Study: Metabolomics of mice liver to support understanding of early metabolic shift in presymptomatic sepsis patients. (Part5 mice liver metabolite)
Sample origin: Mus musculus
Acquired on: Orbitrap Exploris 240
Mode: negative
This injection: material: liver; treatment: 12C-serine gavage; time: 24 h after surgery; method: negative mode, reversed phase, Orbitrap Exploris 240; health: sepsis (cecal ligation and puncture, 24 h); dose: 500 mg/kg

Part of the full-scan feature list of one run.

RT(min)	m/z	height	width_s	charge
13.01	145.924	3.6e4	12	-
13.02	487.170	6.4e4	5	-
13.02	536.166	5.3e4	6	-
13.02	594.838	4.3e4	20	-
13.02	756.025	4.1e4	3	-
13.02	319.890	3.9e4	17	-
13.02	617.768	3.4e4	11	-
13.02	178.904	3.4e4	8	-
13.02	164.896	3.1e4	10	-
13.04	102.933	8.2e4	4	-
13.04	349.903	4.8e4	84	-
13.04	526.137	4.0e4	6	-
13.04	679.705	3.8e4	7	-
13.04	214.926	2.9e4	10	-
13.05	463.890	4.3e4	28	-
13.05	276.896	3.4e4	9	-
13.05	355.849	3.4e4	6	-
13.05	330.899	3.1e4	15	-
13.05	450.842	3.1e4	11	-
13.05	667.704	3.0e4	9	-
13.06	223.951	4.6e4	30	-
13.06	418.846	3.3e4	5	-
13.06	611.717	3.2e4	13	-
13.06	236.920	2.9e4	20	-
13.07	527.808	1.0e5	2	-
13.07	597.790	6.1e4	8	-
13.07	544.818	4.2e4	20	-
13.07	251.938	4.2e4	84	-
13.07	306.925	4.1e4	13	-
13.07	294.880	4.1e4	45	-
13.07	519.778	4.0e4	13	-
13.07	292.883	3.3e4	10	-
13.07	260.902	2.9e4	18	-
13.07	131.944	2.9e4	7	-
13.07	343.894	2.8e4	6	-
13.08	223.902	1.4e5	29	-
13.08	233.890	4.4e4	135	-
13.08	123.911	3.3e4	7	-
13.08	75.009	3.0e4	10	-
13.09	200.859	9.7e4	4	-
13.09	285.853	4.7e4	94	-
13.09	372.901	4.2e4	13	-
13.09	186.934	3.7e4	27	-
13.09	284.878	3.5e4	8	-
13.09	147.935	3.3e4	24	-
13.09	230.905	3.2e4	3	-
13.09	244.884	3.2e4	6	-
13.09	644.851	3.0e4	7	-
13.09	533.808	2.8e4	7	-
13.10	136.984	6.0e4	88	-
13.10	206.855	4.8e4	86	-
13.10	172.894	4.5e4	72	-
13.10	474.781	3.9e4	57	-
13.10	464.803	3.6e4	21	-
13.12	744.785	3.1e4	11	-
13.14	318.798	4.0e4	59	-
13.14	146.884	3.9e4	64	-
13.14	218.952	3.4e4	17	-
13.15	236.879	3.6e4	7	-
13.16	199.887	3.8e4	31	-
13.16	320.834	3.0e4	7	-
13.16	495.792	2.9e4	6	-
13.17	102.934	8.5e4	12	-
13.17	127.942	4.5e4	22	-
13.17	522.776	3.6e4	33	-
13.17	342.825	3.4e4	15	-
13.17	498.850	3.0e4	20	-
13.18	527.808	5.4e4	9	-
13.18	754.739	4.2e4	14	-
13.18	483.792	3.5e4	16	-
13.18	290.890	2.9e4	14	-
13.18	178.904	2.9e4	7	-
13.20	141.936	3.7e4	15	-
13.20	579.812	3.6e4	7	-
13.20	343.894	3.3e4	5	-
13.20	131.944	3.2e4	18	-
13.20	654.721	3.1e4	4	-
13.21	462.878	7.1e4	11	-
13.21	238.858	3.7e4	8	-
13.21	525.772	3.0e4	9	-
13.21	159.887	2.9e4	5	-
13.22	538.801	4.0e4	14	-
13.22	624.707	3.7e4	38	-
13.22	517.779	3.1e4	21	-
13.22	325.907	2.9e4	10	-
13.24	274.960	4.3e4	67	-
13.24	89.941	4.0e4	19	-
13.24	466.795	3.2e4	7	-
13.25	123.911	3.5e4	13	-
13.25	147.939	3.5e4	61	-
13.25	679.705	3.4e4	11	-
13.25	369.878	3.1e4	7	-
13.25	328.891	3.0e4	26	-
13.26	201.866	4.5e4	6	-
13.26	297.925	4.3e4	45	-
13.26	171.947	3.9e4	20	-
13.26	86.947	3.7e4	3	-
13.26	120.908	3.4e4	7	-
13.26	236.879	3.3e4	5	-
13.26	186.853	3.0e4	17	-
13.27	173.876	4.0e4	25	-
13.28	402.851	3.0e4	7	-
13.30	384.874	4.0e4	62	-
13.30	204.974	3.3e4	32	-
13.30	172.830	3.3e4	7	-
13.30	146.942	2.8e4	18	-
13.31	304.915	6.1e4	9	-
13.31	309.857	4.9e4	45	-
13.31	292.883	3.7e4	6	-
13.31	187.098	3.3e4	6	-
13.31	367.877	3.0e4	15	-
13.31	202.929	2.8e4	3	-
13.32	493.819	3.5e4	7	-
13.32	407.879	3.4e4	6	-
13.32	654.720	3.3e4	13	-
13.32	641.777	3.3e4	10	-
13.32	437.814	3.1e4	11	-
13.32	488.779	2.9e4	5	-
13.34	414.851	4.2e4	24	-
13.34	541.824	3.3e4	15	-
13.35	519.778	4.2e4	40	-
13.35	256.868	3.7e4	25	-
13.36	102.934	7.4e4	9	-
13.37	355.850	4.1e4	7	-
13.37	320.834	3.1e4	3	-
13.37	204.897	2.9e4	5	-
13.38	223.901	1.1e5	3	-
13.38	576.863	4.1e4	22	-
13.38	678.797	3.7e4	12	-
13.38	403.850	3.3e4	12	-
13.38	553.876	2.8e4	8	-
13.39	204.018	4.6e4	103	-
13.39	101.981	4.4e4	28	-
13.39	518.831	4.0e4	16	-
13.39	340.203	3.2e4	9	-
13.39	481.793	3.2e4	10	-
13.39	84.991	3.1e4	9	-
13.40	312.851	9.0e4	92	-
13.40	270.971	4.9e4	97	-
13.40	324.908	3.9e4	9	-
13.40	130.984	3.5e4	22	-
13.40	178.959	3.4e4	7	-
13.40	157.863	3.3e4	53	-
13.40	594.838	3.2e4	8	-
13.40	372.901	3.1e4	11	-
13.41	657.717	3.7e4	24	-
13.41	218.952	3.5e4	30	-
13.41	350.858	3.1e4	11	-
13.42	171.879	4.6e4	11	-
13.42	159.887	3.7e4	24	-
13.42	209.918	3.6e4	17	-
13.42	544.819	3.6e4	6	-
13.42	327.906	3.5e4	11	-
13.42	556.720	3.0e4	9	-
13.43	223.901	1.2e5	13	-
13.43	165.894	3.4e4	7	-
13.43	142.929	3.1e4	7	-
13.43	385.164	2.9e4	5	-
13.45	127.942	5.7e4	10	-
13.45	158.939	4.4e4	24	-
13.45	507.876	4.3e4	39	-
13.45	154.974	3.9e4	64	-
13.45	235.827	3.8e4	4	-
13.45	244.884	3.7e4	7	-
13.45	117.000	3.1e4	11	-
13.46	202.929	3.4e4	11	-
13.46	335.881	3.4e4	9	-
13.46	208.977	2.8e4	11	-
13.48	462.878	6.6e4	16	-
13.48	162.934	4.4e4	25	-
13.48	228.897	3.8e4	13	-
13.48	297.925	3.8e4	32	-
13.48	261.881	3.5e4	9	-
13.48	141.936	3.4e4	6	-
13.48	181.907	3.3e4	15	-
13.49	102.934	9.9e4	7	-
13.49	175.962	7.0e4	30	-
13.49	166.994	4.3e4	69	-
13.49	550.799	4.3e4	17	-
13.49	257.920	4.3e4	55	-
13.49	527.808	4.0e4	20	-
13.49	168.836	3.6e4	11	-
13.49	669.750	3.6e4	14	-
13.49	238.858	3.1e4	16	-
13.49	214.880	3.0e4	5	-
13.49	344.864	2.9e4	18	-
13.50	579.813	4.2e4	15	-
13.50	598.855	4.2e4	67	-
13.50	172.830	3.9e4	18	-
13.50	748.724	3.8e4	13	-
13.50	187.097	3.8e4	7	-
13.50	407.879	3.3e4	9	-
13.51	266.896	3.9e4	13	-
13.51	325.906	3.1e4	18	-
13.51	314.848	3.0e4	9	-
13.52	426.829	3.6e4	34	-
13.52	526.810	3.5e4	5	-
13.53	101.981	4.3e4	7	-
13.53	474.781	3.9e4	30	-
13.53	667.704	3.7e4	12	-
